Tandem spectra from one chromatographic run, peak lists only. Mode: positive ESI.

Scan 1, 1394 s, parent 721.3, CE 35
HIGH (> 50 %) | 677.1,640.1,559.3,685.6
MID (15–50 %) | 671.2,291.1
LOW (≤ 15 %) | 408.5,545.5,600.6,437.4,523.3

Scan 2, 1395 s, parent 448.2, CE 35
HIGH (> 50 %) | 251.0,268.9,430.4
MID (15–50 %) | 233.1,250.2
LOW (≤ 15 %) | 413.1,286.1,267.5,173.2,412.4,163.3,429.1,285.1,205.2,187.3,191.1,291.2,404.1,145.3

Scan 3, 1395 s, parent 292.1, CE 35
HIGH (> 50 %) | 274.0
MID (15–50 %) | 246.2
LOW (≤ 15 %) | 248.2,189.1,131.3,245.3,230.3

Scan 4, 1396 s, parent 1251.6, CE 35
HIGH (> 50 %) | 513.3

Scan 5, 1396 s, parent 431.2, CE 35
HIGH (> 50 %) | 413.1
MID (15–50 %) | 216.2,359.0,269.0,377.1,414.3,251.2,233.2,341.3,395.1
LOW (≤ 15 %) | 209.0,217.2,297.4,415.3,387.1,315.2,333.2,215.1,343.2,410.2,279.3,227.4

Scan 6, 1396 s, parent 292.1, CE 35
HIGH (> 50 %) | 274.1
MID (15–50 %) | 246.2
LOW (≤ 15 %) | 248.2,189.2,245.3,230.2,131.3

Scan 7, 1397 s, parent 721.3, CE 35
HIGH (> 50 %) | 590.2,545.1,455.3
MID (15–50 %) | 639.8,501.2,287.4,703.0,551.0,629.4,415.2,505.7,677.5
LOW (≤ 15 %) | 541.4,357.1,606.1,473.1,432.2

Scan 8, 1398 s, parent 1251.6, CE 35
HIGH (> 50 %) | 450.2,617.4

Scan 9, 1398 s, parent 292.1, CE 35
HIGH (> 50 %) | 274.0
MID (15–50 %) | 246.1
LOW (≤ 15 %) | 248.2,189.2,230.2,131.3

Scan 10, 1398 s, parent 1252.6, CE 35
HIGH (> 50 %) | 1090.5,856.2,1084.7

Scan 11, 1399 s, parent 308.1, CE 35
HIGH (> 50 %) | 280.0,244.1
MID (15–50 %) | 265.9,202.0
LOW (≤ 15 %) | 245.0,209.2,175.1,208.2,291.1,180.1,290.2,216.1,223.1,238.1

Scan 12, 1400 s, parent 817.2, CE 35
HIGH (> 50 %) | 347.2
MID (15–50 %) | 332.1,799.3,309.3,655.1,389.1,785.0
LOW (≤ 15 %) | 742.3,694.9,355.3,734.6,483.1,487.0,508.8,609.0,440.3,671.2,554.4,291.4,261.5,581.2,672.5

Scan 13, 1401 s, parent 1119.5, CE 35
HIGH (> 50 %) | 772.7
MID (15–50 %) | 663.6,839.2

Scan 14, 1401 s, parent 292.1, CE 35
HIGH (> 50 %) | 274.1
MID (15–50 %) | 246.2
LOW (≤ 15 %) | 189.2,248.2,131.3,245.1,230.2

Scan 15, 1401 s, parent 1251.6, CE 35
HIGH (> 50 %) | 617.5,909.0,1121.1
MID (15–50 %) | 740.4

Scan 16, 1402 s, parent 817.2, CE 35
HIGH (> 50 %) | 347.1
MID (15–50 %) | 309.2,332.1
LOW (≤ 15 %) | 798.8,509.1,743.3,784.9,556.5,654.3,606.3,443.1,389.3,295.0,655.3,687.0,243.2,483.2,640.5,422.7

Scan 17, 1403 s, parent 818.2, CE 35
HIGH (> 50 %) | 736.3,786.5,777.6
MID (15–50 %) | 686.8,679.8,744.3,665.9
LOW (≤ 15 %) | 309.1,722.3,348.2,571.3,800.9,347.1,778.6,795.8,674.0,472.4,769.8,308.5,687.5,698.8,680.7

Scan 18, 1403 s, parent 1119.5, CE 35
HIGH (> 50 %) | 838.9
MID (15–50 %) | 857.1,773.0,493.0,414.8,653.1
LOW (≤ 15 %) | 939.6,755.4

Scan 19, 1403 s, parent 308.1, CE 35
HIGH (> 50 %) | 280.0,244.1
MID (15–50 %) | 265.9,202.1
LOW (≤ 15 %) | 245.2,209.2,175.1,208.1,291.2,179.2,290.1,216.0,238.1,223.1

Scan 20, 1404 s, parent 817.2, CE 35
HIGH (> 50 %) | 347.1
MID (15–50 %) | 309.1,332.3
LOW (≤ 15 %) | 601.7,686.7,799.0,637.2,785.1,781.3,473.1,345.3,477.3,655.3,743.5,763.5,680.7,389.1,484.9,527.2,673.0,500.0,491.4

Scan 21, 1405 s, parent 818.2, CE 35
HIGH (> 50 %) | 736.3,786.2,778.1,679.8
MID (15–50 %) | 777.4,801.1,786.9,642.3,727.6,800.1,665.6,744.5,347.2,660.2,348.1
LOW (≤ 15 %) | 764.3,308.7,769.3,722.7,656.7,805.5,688.7

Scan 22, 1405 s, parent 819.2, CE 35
HIGH (> 50 %) | 786.6,736.6
MID (15–50 %) | 777.8,679.7,778.5,666.0,787.5,801.0
LOW (≤ 15 %) | 801.6,680.4,681.0,722.7,571.3,666.7,737.4,688.4,727.9,809.4,472.4,542.0,745.0,251.2

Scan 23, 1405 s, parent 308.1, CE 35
HIGH (> 50 %) | 280.0,244.1
MID (15–50 %) | 202.1,266.0,291.1
LOW (≤ 15 %) | 245.1,179.1,209.2,175.1,290.1,208.1,180.1,162.1,238.0,106.2

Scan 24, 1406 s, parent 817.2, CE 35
HIGH (> 50 %) | 347.1
MID (15–50 %) | 309.1
LOW (≤ 15 %) | 508.9,332.2,471.1,389.1,793.6,664.3,729.4,727.3,736.1,741.5,661.1,785.4,558.5,727.9,331.2

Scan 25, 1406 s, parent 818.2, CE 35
HIGH (> 50 %) | 786.6,777.8,736.3
MID (15–50 %) | 680.0,800.8,665.9,722.3,348.1,743.7
LOW (≤ 15 %) | 727.5,744.4,308.4,795.7,768.9,347.2,737.2,686.8,746.9,805.7,801.7,472.2,278.6

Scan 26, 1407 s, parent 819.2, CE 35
HIGH (> 50 %) | 787.0,736.9,680.1,786.4,778.6
MID (15–50 %) | 736.2,801.2,681.0,777.7,744.4,809.7,801.9,666.3
LOW (≤ 15 %) | 722.6,727.8,472.1,642.2,571.2,688.9,532.2,308.2,735.4

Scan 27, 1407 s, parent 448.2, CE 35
HIGH (> 50 %) | 430.1,268.9,404.1,250.9
MID (15–50 %) | 416.1,359.5,419.9,438.9,432.5,213.4,233.0,434.5,397.0,136.2,402.3
LOW (≤ 15 %) | 195.0,221.4,361.5,399.9,352.8,433.3,367.2

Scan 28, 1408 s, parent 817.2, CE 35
HIGH (> 50 %) | 347.1
MID (15–50 %) | 309.1,332.1
LOW (≤ 15 %) | 799.3,346.5,471.0,798.6,687.0,359.2,317.3,697.9,509.1,479.9,787.0,745.3,375.3,640.4,291.0,785.3,584.7,389.1,631.4

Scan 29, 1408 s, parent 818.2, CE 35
HIGH (> 50 %) | 786.4,736.3,777.8
MID (15–50 %) | 679.8,744.3,665.9,347.0,348.2,722.3
LOW (≤ 15 %) | 472.4,782.3,687.8,720.4,800.9,571.5,410.2,453.7,743.6,730.3,714.5,601.8,795.7

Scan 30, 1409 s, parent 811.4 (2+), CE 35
HIGH (> 50 %) | 736.7,680.2
MID (15–50 %) | 737.4,788.4,1165.6,680.9,723.0,666.3
LOW (≤ 15 %) | 794.0,1222.5,728.2,1164.5,1166.6,1066.5,1065.5,793.2,995.4,802.0,667.0,1223.6,308.2,1221.5

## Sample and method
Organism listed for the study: Spinacia oleracea
MS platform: LTQ-FT (Thermo Fisher Scientific)
This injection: cultivar: Wasesaradaakari; tissue: leaf; organism: Spinacia oleracea
Data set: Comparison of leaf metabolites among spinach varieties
